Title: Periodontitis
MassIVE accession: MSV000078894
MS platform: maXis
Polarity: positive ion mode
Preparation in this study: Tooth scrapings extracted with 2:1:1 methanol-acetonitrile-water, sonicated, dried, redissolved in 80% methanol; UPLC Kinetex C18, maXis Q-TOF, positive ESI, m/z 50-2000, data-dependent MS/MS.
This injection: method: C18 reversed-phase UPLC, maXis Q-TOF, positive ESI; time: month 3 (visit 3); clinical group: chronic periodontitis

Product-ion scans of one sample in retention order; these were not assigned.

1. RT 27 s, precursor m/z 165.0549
mz|height
91.052|0.064
92.062|0.051
93.068|0.074
95.046|0.037
103.054|0.384
104.056|0.090
107.050|0.059
116.929|0.034
120.048|0.066
120.080|1.000
120.982|0.044
121.083|0.079
123.042|0.083
125.984|0.032
131.050|0.099
133.978|0.043
142.985|0.073
149.054|0.030
162.974|0.048

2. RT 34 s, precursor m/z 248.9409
mz|height
117.057|0.031
119.033|0.073
136.062|1.000
136.932|0.071
137.044|0.036
155.931|0.047
158.933|0.051
162.971|0.039
180.954|0.048
182.930|0.037
183.938|0.048
185.925|0.074
192.795|0.049
194.907|0.067
200.951|0.034
201.942|0.050
203.939|0.048
204.036|0.048
205.904|0.046
206.919|0.033
212.910|0.040
214.941|0.035
216.936|0.070
220.942|0.054
222.952|0.044
226.952|0.060
228.939|0.051
230.925|0.104
231.926|0.036
232.915|0.061
234.950|0.070
241.055|0.057
248.943|0.052

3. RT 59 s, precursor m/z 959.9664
mz|height
214.044|0.039
339.328|0.037
959.964|1.000

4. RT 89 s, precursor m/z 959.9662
mz|height
478.141|0.039
524.021|0.032
779.136|0.050
959.962|1.000

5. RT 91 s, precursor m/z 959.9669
mz|height
598.771|0.034
619.043|0.036
662.633|0.032
722.320|0.034
743.093|0.032
795.317|0.032
842.940|0.039
904.739|0.033
921.996|0.031
959.969|1.000

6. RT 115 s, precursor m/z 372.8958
mz|height
124.972|0.078
202.924|0.086
204.877|0.082
255.897|0.079
257.946|0.074
265.853|0.081
269.846|0.079
275.851|0.162
275.884|0.083
285.358|0.078
300.245|0.075
308.901|0.093
311.875|0.107
313.894|0.079
318.861|0.129
318.896|0.074
319.858|0.115
320.879|0.077
321.870|0.096
325.880|0.083
326.877|0.074
329.904|0.074
330.881|0.083
330.922|0.082
336.872|0.416
337.878|0.090
338.871|0.097
340.817|0.091
346.874|0.127
349.886|0.081
353.881|0.078
354.883|1.000
355.884|0.317
356.884|0.210
357.897|0.148
372.896|0.363

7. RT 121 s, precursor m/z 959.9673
mz|height
737.693|0.045
914.588|0.051
959.964|1.000

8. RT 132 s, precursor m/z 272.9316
mz|height
138.969|0.089
140.917|0.109
158.927|0.140
185.031|0.089
188.900|0.096
198.928|0.535
210.928|0.089
210.952|0.075
212.921|0.166
212.951|0.091
214.918|0.121
216.941|0.388
221.931|0.076
222.942|0.082
229.117|0.092
230.931|0.122
232.926|0.058
233.932|0.066
234.954|1.000
238.891|0.056
239.959|0.073
240.953|0.083
242.919|0.083
250.934|0.112
252.961|0.166
254.917|0.062
256.925|0.105
257.970|0.138
260.912|0.131
261.930|0.083
267.912|0.072
269.927|0.066
270.921|0.070
272.935|0.060

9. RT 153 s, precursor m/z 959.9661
mz|height
889.100|0.020
959.964|1.000

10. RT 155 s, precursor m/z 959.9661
mz|height
196.955|0.050
386.465|0.039
747.795|0.038
765.711|0.038
817.591|0.035
874.184|0.035
885.102|0.035
957.958|0.030
959.967|1.000

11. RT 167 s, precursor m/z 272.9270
mz|height
111.060|0.083
152.951|0.083
158.926|0.101
182.932|0.053
186.923|0.120
190.936|0.082
198.932|0.267
211.940|0.079
214.921|0.177
216.940|0.326
218.938|0.067
223.940|0.088
229.911|0.073
230.929|0.083
231.930|0.069
232.923|0.189
233.905|0.072
234.896|0.052
234.951|1.000
235.954|0.116
239.932|0.112
248.937|0.073
249.941|0.095
250.938|0.118
251.909|0.131
251.995|0.082
252.932|0.143
252.961|0.272
254.965|0.054
257.970|0.216
260.917|0.188
261.921|0.148
269.919|0.156
270.917|0.079
272.927|0.084

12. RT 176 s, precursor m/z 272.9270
mz|height
115.091|0.090
130.085|0.083
158.929|0.130
166.892|0.086
180.942|0.089
186.927|0.089
189.932|0.083
192.961|0.092
194.911|0.093
198.929|0.695
211.908|0.080
212.917|0.121
214.920|0.136
215.895|0.109
216.942|0.646
218.924|0.090
221.935|0.159
224.912|0.127
228.119|0.071
228.942|0.079
230.926|0.108
232.928|0.223
234.953|1.000
238.926|0.080
239.941|0.160
244.937|0.082
248.914|0.083
248.941|0.131
250.936|0.077
252.958|0.223
257.970|0.189
262.936|0.166
269.916|0.073
270.913|0.083
271.157|0.083
272.929|0.101

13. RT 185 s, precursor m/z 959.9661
mz|height
182.107|0.066
744.123|0.076
930.917|0.072
959.967|1.000

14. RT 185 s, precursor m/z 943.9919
mz|height
572.758|0.060
720.130|0.059
841.971|0.069
943.991|1.000

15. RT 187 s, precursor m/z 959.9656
mz|height
126.056|0.058
620.414|0.081
722.117|0.058
793.602|0.060
859.581|0.058
863.609|0.055
957.990|0.077
959.971|1.000

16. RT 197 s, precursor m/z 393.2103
mz|height
107.982|0.067
110.070|0.117
120.081|0.065
130.063|0.091
136.073|0.074
145.007|0.067
188.111|0.103
198.092|0.104
211.263|0.067
213.156|0.079
216.102|0.086
234.110|0.248
235.112|0.125
298.124|0.070
299.728|0.075
302.875|0.065
315.842|0.083
323.122|0.079
331.878|0.067
331.903|0.082
336.876|0.075
339.855|0.070
339.911|0.082
341.153|0.121
350.880|0.120
354.884|0.303
356.878|0.073
359.158|0.292
359.893|0.082
360.164|0.102
366.867|0.081
368.875|0.094
372.893|0.078
377.176|0.124
377.902|0.237
393.210|1.000

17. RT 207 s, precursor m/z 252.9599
mz|height
56.085|0.064
134.994|0.068
140.918|0.080
145.950|0.073
156.979|0.073
158.927|0.171
163.963|0.114
168.931|0.070
173.985|0.068
176.901|0.064
176.933|0.086
183.942|0.066
185.928|0.092
188.908|0.065
192.939|0.065
194.949|0.117
194.975|0.079
198.931|0.515
199.927|0.117
200.889|0.065
205.922|0.084
210.928|0.087
216.940|0.500
221.926|0.172
222.025|0.076
229.920|0.096
230.931|0.288
231.930|0.124
232.930|0.073
234.952|1.000
235.948|0.193
236.058|0.087
236.954|0.236
248.942|0.103
250.974|0.071
252.957|0.348

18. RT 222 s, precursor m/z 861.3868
mz|height
100.019|0.019
120.080|0.047
130.063|0.025
136.078|0.053
159.094|0.069
160.087|0.020
423.434|0.018
803.123|0.017
810.294|0.016
816.357|0.019
822.342|0.016
824.148|0.018
828.671|0.017
837.320|0.019
846.663|0.029
850.143|0.041
850.628|0.030
850.883|0.023
851.386|0.021
851.467|0.017
852.912|0.023
853.875|0.025
854.406|0.023
854.633|0.018
856.646|0.019
856.894|0.034
857.130|0.032
857.378|0.017
857.623|0.016
858.132|0.027
858.831|0.016
859.359|0.018
859.551|0.017
861.386|1.000

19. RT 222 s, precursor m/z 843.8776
mz|height
130.158|0.066
136.074|0.095
159.094|0.128
394.908|0.071
573.925|0.075
600.247|0.079
684.272|0.073
718.344|0.074
726.838|0.082
746.474|0.069
763.814|0.071
767.539|0.071
774.824|0.066
781.825|0.067
784.240|0.083
785.338|0.075
806.816|0.067
806.862|0.069
808.359|0.067
808.642|0.091
809.253|0.072
811.619|0.073
813.393|0.072
814.846|0.073
815.368|0.077
815.607|0.101
825.874|0.109
830.621|0.069
832.847|0.074
833.394|0.085
836.181|0.073
836.889|0.073
838.857|0.069
839.348|0.067
843.875|1.000

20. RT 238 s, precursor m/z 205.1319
mz|height
83.928|0.046
155.919|0.079
165.941|0.041
169.971|0.046
172.975|0.037
173.928|0.074
173.974|0.041
174.960|0.030
175.937|0.042
178.120|0.358
179.122|0.041
180.948|0.052
182.976|0.045
183.953|0.066
184.971|0.259
192.953|0.039
193.945|0.040
196.130|0.040
205.131|1.000

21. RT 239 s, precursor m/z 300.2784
mz|height
140.145|0.385
143.092|0.059
149.128|0.083
171.131|0.061
194.905|0.097
205.883|0.060
209.154|0.140
212.921|0.131
212.983|0.063
214.914|0.094
220.862|0.062
229.066|0.052
230.931|0.180
231.931|0.092
234.912|0.062
235.166|0.123
236.919|0.054
240.931|0.061
248.941|0.213
249.931|0.050
250.942|0.070
252.918|0.049
257.247|0.142
260.921|0.120
263.735|0.139
264.233|0.081
264.891|0.088
269.921|0.054
276.924|0.067
277.894|0.058
280.875|0.058
288.991|0.063
290.893|0.091
296.871|0.058
300.279|1.000

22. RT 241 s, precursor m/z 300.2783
mz|height
123.115|0.042
140.143|0.388
171.123|0.076
172.976|0.046
194.911|0.182
196.887|0.058
197.046|0.049
201.174|0.050
208.175|0.046
209.154|0.077
212.921|0.178
214.964|0.049
224.891|0.044
230.929|0.138
232.932|0.077
233.896|0.050
234.899|0.065
235.169|0.090
236.172|0.053
239.006|0.046
248.941|0.142
250.921|0.061
255.874|0.057
258.934|0.124
259.922|0.052
260.923|0.060
262.943|0.046
263.737|0.056
268.994|0.048
269.917|0.132
276.939|0.072
279.892|0.048
282.971|0.049
300.278|1.000

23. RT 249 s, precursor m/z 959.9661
mz|height
214.089|0.057
438.209|0.080
738.627|0.080
801.842|0.081
817.255|0.092
821.080|0.078
919.599|0.081
959.965|1.000

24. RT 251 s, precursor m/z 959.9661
mz|height
136.073|0.079
195.114|0.050
339.181|0.073
661.610|0.078
706.581|0.073
711.437|0.074
742.199|0.079
779.225|0.085
858.060|0.091
959.961|1.000

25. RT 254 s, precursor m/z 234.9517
mz|height
120.958|0.074
134.980|0.093
146.909|0.073
152.955|0.118
155.968|0.073
158.929|0.191
161.958|0.074
163.959|0.081
167.916|0.088
168.921|0.151
168.971|0.098
170.966|0.080
173.931|0.139
180.923|0.104
182.936|0.075
187.912|0.093
191.942|0.160
193.945|0.126
194.954|0.109
197.937|0.079
198.931|0.324
200.944|0.191
202.955|0.083
206.929|0.079
208.924|0.101
209.951|0.269
211.037|0.085
212.917|0.178
214.914|0.099
216.939|0.338
218.953|0.076
222.938|0.168
230.932|0.117
231.932|0.081
232.934|0.280
234.950|1.000

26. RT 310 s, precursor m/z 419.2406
mz|height
251.907|0.062
276.916|0.062
293.857|0.060
299.910|0.095
300.899|0.075
303.836|0.060
312.388|0.075
313.208|0.097
313.866|0.067
320.883|0.074
321.890|0.064
327.883|0.136
330.890|0.068
340.957|0.064
348.859|0.067
353.867|0.068
358.878|0.082
360.872|0.063
360.901|0.062
363.042|0.068
363.861|0.067
366.885|0.064
368.879|0.093
370.851|0.082
370.879|0.062
377.135|0.080
377.275|0.061
378.388|0.070
380.848|0.067
380.909|0.077
384.454|0.061
390.341|0.072
393.856|0.070
394.849|0.064
397.353|0.063
419.239|1.000

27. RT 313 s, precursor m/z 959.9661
mz|height
129.100|0.067
185.204|0.071
725.258|0.099
892.580|0.067
959.961|1.000

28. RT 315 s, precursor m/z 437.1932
mz|height
149.106|0.065
156.816|0.062
229.826|0.062
284.868|0.070
313.235|0.063
314.858|0.068
330.877|0.044
332.872|0.048
346.854|0.045
350.875|0.115
352.211|0.077
356.862|0.067
359.877|0.066
361.863|0.082
367.866|0.065
368.883|0.072
369.015|0.062
378.866|0.164
380.862|0.070
389.864|0.105
390.872|0.050
393.842|0.071
396.881|0.116
398.836|0.079
401.950|0.065
404.330|0.069
413.218|0.050
414.889|0.069
417.199|0.062
432.868|0.063
437.194|1.000

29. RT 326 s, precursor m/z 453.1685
mz|height
167.116|0.052
290.898|0.053
291.883|0.058
300.935|0.050
311.872|0.054
327.882|0.056
328.381|0.050
338.854|0.064
341.235|0.089
342.237|0.074
345.374|0.057
349.877|0.049
350.844|0.057
360.833|0.073
360.876|0.090
368.861|0.050
369.856|0.050
372.894|0.051
380.834|0.057
390.145|0.061
391.836|0.051
396.840|0.087
403.179|0.051
412.882|0.071
413.353|0.051
414.853|0.167
415.860|0.099
418.382|0.058
420.484|0.056
428.844|0.074
429.850|0.066
430.858|0.090
431.161|0.064
432.864|0.087
446.863|0.077
453.169|1.000

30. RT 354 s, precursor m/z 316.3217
mz|height
106.086|0.154
107.089|0.023
121.125|0.028
158.929|0.025
162.944|0.018
180.949|0.014
214.918|0.016
230.931|0.014
235.896|0.018
238.020|0.017
248.941|0.015
250.931|0.012
253.032|0.017
258.909|0.018
260.910|0.027
263.895|0.018
266.924|0.015
267.919|0.017
269.921|0.012
272.897|0.012
275.900|0.014
278.905|0.014
280.875|0.019
281.908|0.019
294.920|0.027
296.884|0.017
296.912|0.027
316.321|1.000

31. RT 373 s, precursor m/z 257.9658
mz|height
133.975|0.077
134.942|0.132
140.909|0.072
142.986|0.085
145.119|0.088
158.929|0.101
164.920|0.082
167.142|0.071
169.053|0.068
176.938|0.139
180.923|0.072
191.943|0.091
194.910|0.142
198.925|0.261
200.924|0.132
201.926|0.102
208.914|0.109
212.923|0.084
214.922|0.122
216.937|0.361
217.925|0.075
218.939|0.161
219.932|0.121
220.935|0.135
222.927|0.088
230.928|0.189
231.951|0.087
232.935|0.126
234.949|1.000
235.947|0.119
236.946|0.263
237.951|0.114
249.938|0.124
252.957|0.402
253.057|0.095
253.953|0.070

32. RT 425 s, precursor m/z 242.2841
mz|height
162.939|0.054
164.923|0.056
171.925|0.056
175.934|0.055
176.900|0.047
180.132|0.055
185.908|0.092
189.130|0.060
193.949|0.106
198.140|0.057
200.943|0.067
212.917|0.059
212.963|0.060
216.940|0.059
221.924|0.056
226.238|0.058
230.933|0.096
231.034|0.058
237.935|0.087
239.943|0.095
240.044|0.053
242.285|1.000

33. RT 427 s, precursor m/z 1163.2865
mz|height
242.285|1.000
243.287|0.179
244.284|0.059
823.248|0.080
922.008|0.285
922.986|0.109
923.061|0.055
1076.214|0.072

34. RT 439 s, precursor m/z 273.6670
mz|height
112.988|0.052
134.944|0.059
152.946|0.085
180.942|0.054
198.931|0.205
198.956|0.155
203.917|0.075
206.887|0.150
214.924|0.098
216.940|0.244
222.165|0.093
230.938|0.071
230.980|0.077
232.907|0.073
232.929|0.089
234.952|1.000
235.954|0.094
236.920|0.077
245.073|0.080
248.946|0.075
250.947|0.058
252.922|0.071
252.963|0.185
255.245|0.075
257.251|0.106
257.969|0.248
260.912|0.113
262.916|0.091

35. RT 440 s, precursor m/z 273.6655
mz|height
134.942|0.117
139.103|0.074
168.920|0.067
180.947|0.049
185.903|0.054
186.937|0.074
194.914|0.118
198.930|0.136
198.956|0.171
199.930|0.052
212.918|0.067
214.922|0.253
215.116|0.075
215.875|0.086
216.943|0.271
221.927|0.079
222.930|0.077
225.918|0.075
230.925|0.080
232.934|0.088
234.951|1.000
252.933|0.088
252.962|0.266
253.149|0.075
257.969|0.253
260.906|0.077
269.923|0.074
270.082|0.075
270.971|0.064

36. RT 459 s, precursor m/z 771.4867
mz|height
199.096|0.018
322.204|0.021
509.743|0.022
600.814|0.022
602.393|0.026
685.372|0.040
733.056|0.017
771.485|1.000

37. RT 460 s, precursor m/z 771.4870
mz|height
230.113|0.012
271.157|0.011
435.209|0.012
614.327|0.012
616.727|0.009
668.905|0.012
685.370|0.018
751.924|0.013
771.485|1.000

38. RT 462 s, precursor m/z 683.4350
mz|height
372.830|0.021
510.462|0.024
590.754|0.019
616.731|0.015
639.291|0.025
683.433|1.000

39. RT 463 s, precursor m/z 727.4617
mz|height
213.110|0.008
287.157|0.010
529.425|0.010
624.742|0.007
641.350|0.017
642.382|0.008
659.683|0.011
682.510|0.010
705.432|0.007
725.498|0.007
727.459|1.000

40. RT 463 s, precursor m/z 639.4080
mz|height
202.114|0.027
214.109|0.018
274.156|0.020
287.148|0.018
392.850|0.018
464.876|0.038
501.083|0.023
553.295|0.039
639.407|1.000
